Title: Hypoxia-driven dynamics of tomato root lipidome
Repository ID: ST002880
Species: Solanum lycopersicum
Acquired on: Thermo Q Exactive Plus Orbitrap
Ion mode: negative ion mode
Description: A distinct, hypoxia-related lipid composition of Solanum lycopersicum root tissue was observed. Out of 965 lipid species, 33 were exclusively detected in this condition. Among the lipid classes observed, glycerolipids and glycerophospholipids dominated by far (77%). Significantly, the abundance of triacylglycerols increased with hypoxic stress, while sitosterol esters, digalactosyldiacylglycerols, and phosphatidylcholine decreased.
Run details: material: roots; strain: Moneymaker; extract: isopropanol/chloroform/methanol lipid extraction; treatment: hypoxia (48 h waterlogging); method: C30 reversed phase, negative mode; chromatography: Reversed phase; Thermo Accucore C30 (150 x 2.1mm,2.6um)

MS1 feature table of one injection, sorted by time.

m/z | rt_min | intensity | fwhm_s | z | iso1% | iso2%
112.980 | 29.75 | 2.1e5 | 26 | - | - | -
182.861 | 29.75 | 1.1e5 | 122 | - | - | -
179.859 | 29.75 | 1.1e5 | 131 | - | - | -
194.853 | 29.75 | 6.5e4 | 115 | - | - | -
209.849 | 29.80 | 5.5e5 | 182 | - | - | -
208.061 | 29.88 | 5.5e4 | 177 | - | - | -
467.447 | 29.91 | 7.9e4 | 152 | - | - | -
417.230 | 29.91 | 5.3e4 | 92 | - | - | -
459.291 | 29.93 | 7.0e4 | 238 | - | - | -
182.856 | 29.96 | 8.8e4 | 138 | - | - | -
397.369 | 29.96 | 4.9e4 | 173 | - | - | -
208.848 | 29.99 | 4.0e5 | 190 | - | - | -
196.854 | 29.99 | 8.2e4 | 246 | - | - | -
174.860 | 30.02 | 1.8e5 | 143 | - | - | -
360.193 | 30.04 | 9.1e4 | 305 | - | - | -
179.856 | 30.04 | 5.3e4 | 224 | - | - | -
509.494 | 30.07 | 5.9e4 | 81 | - | - | -
138.018 | 30.10 | 4.6e5 | 91 | - | - | -
439.416 | 30.10 | 6.4e4 | 133 | - | - | -
339.254 | 30.10 | 5.7e4 | 19 | - | - | -
537.525 | 30.10 | 5.5e4 | 78 | - | - | -
216.848 | 30.12 | 1.2e5 | 117 | - | - | -
233.165 | 30.12 | 7.0e4 | 97 | - | - | -
523.509 | 30.12 | 5.7e4 | 86 | - | - | -
206.850 | 30.18 | 4.8e5 | 214 | - | - | -
212.845 | 30.18 | 1.1e5 | 81 | - | - | -
211.846 | 30.18 | 1.1e5 | 42 | - | - | -
481.463 | 30.18 | 9.3e4 | 89 | - | - | -
453.431 | 30.18 | 7.3e4 | 79 | - | - | -
225.113 | 30.18 | 5.3e4 | 125 | - | - | -
176.858 | 30.21 | 1.2e5 | 112 | - | - | -
112.998 | 30.23 | 9.2e4 | 66 | - | - | -
422.185 | 30.23 | 7.3e4 | 97 | - | - | -
166.050 | 30.23 | 6.6e4 | 311 | - | - | -
180.855 | 30.23 | 6.3e4 | 79 | - | - | -
339.200 | 30.23 | 6.0e4 | 151 | - | - | -
181.837 | 30.26 | 4.3e5 | 152 | - | - | -
295.182 | 30.26 | 9.8e4 | 143 | - | - | -
200.805 | 30.26 | 7.4e4 | 84 | - | - | -
193.854 | 30.26 | 6.2e4 | 154 | - | - | -
339.254 | 30.26 | 4.9e4 | 11 | - | - | -
112.946 | 30.29 | 2.1e5 | 70 | - | - | -
177.859 | 30.29 | 2.0e5 | 146 | - | - | -
196.811 | 30.29 | 1.3e5 | 99 | - | - | -
425.400 | 30.29 | 6.3e4 | 110 | - | - | -
495.478 | 30.31 | 6.2e4 | 105 | - | - | -
265.148 | 30.31 | 5.1e4 | 78 | - | - | -
117.018 | 30.34 | 2.4e5 | 1004 | - | - | -
187.060 | 30.37 | 7.3e4 | 761 | - | - | -
241.758 | 30.37 | 5.5e4 | 126 | - | - | -
164.835 | 30.37 | 5.4e4 | 66 | - | - | -
519.172 | 30.42 | 5.9e4 | 167 | - | - | -
158.892 | 30.45 | 6.6e4 | 19 | - | - | -
198.808 | 30.48 | 1.4e5 | 94 | - | - | -
361.187 | 30.48 | 1.2e5 | 399 | - | - | -
397.163 | 30.48 | 9.0e4 | 89 | - | - | -
371.224 | 30.50 | 4.0e5 | 579 | - | - | -
165.018 | 30.50 | 1.0e5 | 237 | - | - | -
311.169 | 30.50 | 8.4e4 | 152 | - | - | -
162.838 | 30.53 | 1.8e5 | 118 | - | - | -
160.841 | 30.56 | 1.9e5 | 139 | - | - | -
113.024 | 30.56 | 1.7e5 | 39 | - | - | -
190.855 | 30.56 | 5.5e4 | 96 | - | - | -
179.839 | 30.58 | 4.2e5 | 165 | - | - | -
113.023 | 30.58 | 3.3e5 | 23 | - | - | -
112.980 | 30.58 | 2.3e5 | 34 | - | - | -
257.857 | 30.58 | 8.8e4 | 57 | - | - | -
354.216 | 30.58 | 8.2e4 | 451 | - | - | -
309.207 | 30.61 | 9.9e4 | 772 | - | - | -
359.190 | 30.64 | 3.4e5 | 566 | - | - | -
372.227 | 30.66 | 6.3e4 | 112 | - | - | -
203.798 | 30.66 | 5.3e4 | 94 | - | - | -
193.815 | 30.69 | 2.6e5 | 117 | - | - | -
367.906 | 30.69 | 1.7e5 | 225 | - | - | -
183.834 | 30.69 | 1.5e5 | 143 | - | - | -
339.254 | 30.69 | 5.2e4 | 19 | - | - | -
145.040 | 30.69 | 5.1e4 | 139 | - | - | -
145.049 | 30.72 | 4.8e5 | 219 | - | - | -
197.081 | 30.72 | 7.2e4 | 592 | - | - | -
395.166 | 30.77 | 1.5e5 | 139 | - | - | -
119.106 | 30.83 | 1.4e5 | 699 | - | - | -
321.814 | 30.83 | 5.3e4 | 107 | - | - | -
112.981 | 30.85 | 2.5e5 | 39 | - | - | -
124.990 | 30.85 | 1.3e5 | 612 | - | - | -
165.055 | 30.85 | 6.1e4 | 139 | - | - | -
112.946 | 30.88 | 2.2e5 | 6 | - | - | -
158.892 | 30.91 | 7.9e4 | 18 | - | - | -
384.263 | 30.93 | 3.0e5 | 461 | - | - | -
137.023 | 30.93 | 2.4e5 | 569 | - | - | -
277.821 | 30.93 | 2.1e5 | 141 | - | - | -
386.208 | 30.93 | 7.8e4 | 230 | - | - | -
233.103 | 30.93 | 7.2e4 | 151 | - | - | -
167.070 | 30.93 | 6.2e4 | 209 | - | - | -
413.896 | 30.96 | 1.0e5 | 66 | - | - | -
319.817 | 30.96 | 5.0e4 | 41 | - | - | -
314.242 | 30.96 | 5.0e4 | 298 | - | - | -
239.067 | 30.99 | 1.1e5 | 592 | - | - | -
369.243 | 30.99 | 5.5e4 | 15 | - | - | -
339.254 | 30.99 | 5.1e4 | 15 | - | - | -
158.892 | 31.01 | 8.7e4 | 26 | - | - | -
299.866 | 31.04 | 5.7e4 | 169 | - | - | -
112.997 | 31.07 | 7.9e4 | 24 | - | - | -
218.817 | 31.10 | 2.3e5 | 152 | - | - | -
163.112 | 31.15 | 7.0e4 | 266 | - | - | -
187.116 | 31.15 | 5.3e4 | 251 | - | - | -
220.814 | 31.18 | 2.4e5 | 146 | - | - | -
222.811 | 31.20 | 8.9e4 | 125 | - | - | -
299.919 | 31.23 | 4.8e5 | 500 | - | - | -
138.018 | 31.23 | 4.8e5 | 138 | - | - | -
112.980 | 31.23 | 2.5e5 | 19 | - | - | -
112.991 | 31.23 | 6.1e4 | 66 | - | - | -
211.846 | 31.23 | 5.6e4 | 23 | - | - | -
112.998 | 31.26 | 7.9e4 | 13 | - | - | -
325.184 | 31.28 | 6.9e4 | 169 | - | - | -
162.019 | 31.34 | 1.5e5 | 826 | - | - | -
113.023 | 31.37 | 3.4e5 | 32 | - | - | -
247.119 | 31.37 | 8.3e4 | 230 | - | - | -
339.254 | 31.37 | 5.2e4 | 21 | - | - | -
259.854 | 31.39 | 5.3e4 | 117 | - | - | -
351.197 | 31.39 | 5.0e4 | 152 | - | - | -
158.892 | 31.47 | 7.6e4 | 16 | - | - | -
385.266 | 31.47 | 6.0e4 | 128 | - | - | -
180.066 | 31.47 | 6.0e4 | 107 | - | - | -
112.980 | 31.50 | 2.6e5 | 37 | - | - | -
112.944 | 31.50 | 2.2e5 | 36 | - | - | -
112.997 | 31.53 | 9.5e4 | 10 | - | - | -
341.240 | 31.61 | 1.7e5 | 282 | - | - | -
193.086 | 31.61 | 5.3e4 | 88 | - | - | -
427.285 | 31.64 | 6.0e4 | 253 | - | - | -
100.932 | 31.66 | 5.1e5 | 15 | - | - | -
112.980 | 31.72 | 2.8e5 | 45 | - | - | -
115.002 | 31.72 | 5.9e4 | 115 | - | - | -
300.919 | 31.74 | 7.5e4 | 113 | - | - | -
212.845 | 31.88 | 7.1e4 | 67 | - | - | -
139.006 | 31.91 | 8.2e4 | 487 | - | - | -
232.986 | 31.93 | 2.3e5 | 435 | - | - | -
211.097 | 31.93 | 7.9e4 | 47 | - | - | -
225.061 | 31.96 | 1.5e5 | 859 | - | - | -
407.169 | 31.99 | 2.6e5 | 469 | - | - | -
158.892 | 31.99 | 8.6e4 | 41 | - | - | -
112.998 | 31.99 | 8.5e4 | 21 | - | - | -
169.050 | 31.99 | 7.4e4 | 1074 | - | - | -
297.869 | 31.99 | 5.0e4 | 31 | - | - | -
112.980 | 32.10 | 3.1e5 | 49 | - | - | -
211.846 | 32.10 | 5.6e4 | 26 | - | - | -
484.215 | 32.12 | 4.9e4 | 357 | - | - | -
113.023 | 32.15 | 3.7e5 | 21 | - | - | -
112.972 | 32.26 | 6.7e4 | 31 | - | - | -
145.049 | 32.34 | 4.7e5 | 99 | - | - | -
112.946 | 32.37 | 2.7e5 | 39 | - | - | -
207.836 | 32.42 | 2.0e5 | 443 | - | - | -
100.932 | 32.47 | 5.3e5 | 89 | - | - | -
112.998 | 32.47 | 1.0e5 | 26 | - | - | -
209.833 | 32.47 | 7.5e4 | 441 | - | - | -
113.024 | 32.50 | 3.4e5 | 29 | - | - | -
158.892 | 32.50 | 8.0e4 | 16 | - | - | -
112.980 | 32.56 | 3.0e5 | 41 | - | - | -
353.212 | 32.56 | 2.6e5 | 620 | - | - | -
327.254 | 32.58 | 6.0e4 | 58 | - | - | -
311.223 | 32.61 | 6.3e4 | 39 | - | - | -
187.133 | 32.64 | 6.7e4 | 91 | - | - | -
231.087 | 32.64 | 5.4e4 | 10 | - | - | -
139.039 | 32.66 | 5.6e4 | 310 | - | - | -
527.466 | 32.72 | 5.9e4 | 307 | - | - | -
112.997 | 32.91 | 9.5e4 | 23 | - | - | -
555.498 | 32.91 | 5.2e4 | 125 | - | - | -
158.892 | 32.93 | 1.0e5 | 16 | - | - | -
112.945 | 32.96 | 2.7e5 | 28 | - | - | -
185.045 | 33.01 | 5.7e4 | 96 | - | - | -
158.892 | 33.10 | 1.1e5 | 16 | - | - | -
368.962 | 33.20 | 9.1e4 | 334 | - | - | -
227.981 | 33.23 | 1.8e5 | 608 | - | - | -
112.998 | 33.23 | 1.0e5 | 32 | - | - | -
212.845 | 33.23 | 6.7e4 | 144 | - | - | -
499.364 | 33.23 | 5.3e4 | 49 | - | - | -
100.932 | 33.29 | 4.9e5 | 70 | - | - | -
658.336 | 33.29 | 6.8e4 | 52 | - | - | -
656.338 | 33.29 | 5.8e4 | 143 | - | - | -
112.980 | 33.31 | 3.2e5 | 60 | - | - | -
141.018 | 33.31 | 1.0e5 | 869 | - | - | -
215.092 | 33.31 | 6.9e4 | 62 | - | - | -
223.045 | 33.34 | 1.4e5 | 1117 | - | - | -
158.892 | 33.34 | 8.8e4 | 11 | - | - | -
323.047 | 33.34 | 6.2e4 | 195 | - | - | -
118.028 | 33.37 | 5.4e4 | 152 | - | - | -
113.024 | 33.47 | 2.5e5 | 11 | - | - | -
205.839 | 33.47 | 2.2e5 | 441 | - | - | -
152.034 | 33.47 | 1.6e5 | 646 | - | - | -
138.018 | 33.56 | 4.5e5 | 28 | - | - | -
112.946 | 33.56 | 2.7e5 | 26 | - | - | -
128.034 | 33.56 | 9.1e4 | 836 | - | - | -
112.991 | 33.56 | 8.0e4 | 183 | - | - | -
147.065 | 33.61 | 5.6e4 | 183 | - | - | -
483.195 | 33.64 | 7.1e4 | 474 | - | - | -
287.002 | 33.64 | 5.0e4 | 62 | - | - | -
127.002 | 33.66 | 7.6e4 | 159 | - | - | -
112.981 | 33.69 | 3.2e5 | 45 | - | - | -
158.892 | 33.72 | 9.3e4 | 8 | - | - | -
112.997 | 33.74 | 8.3e4 | 15 | - | - | -
408.172 | 33.74 | 6.3e4 | 282 | - | - | -
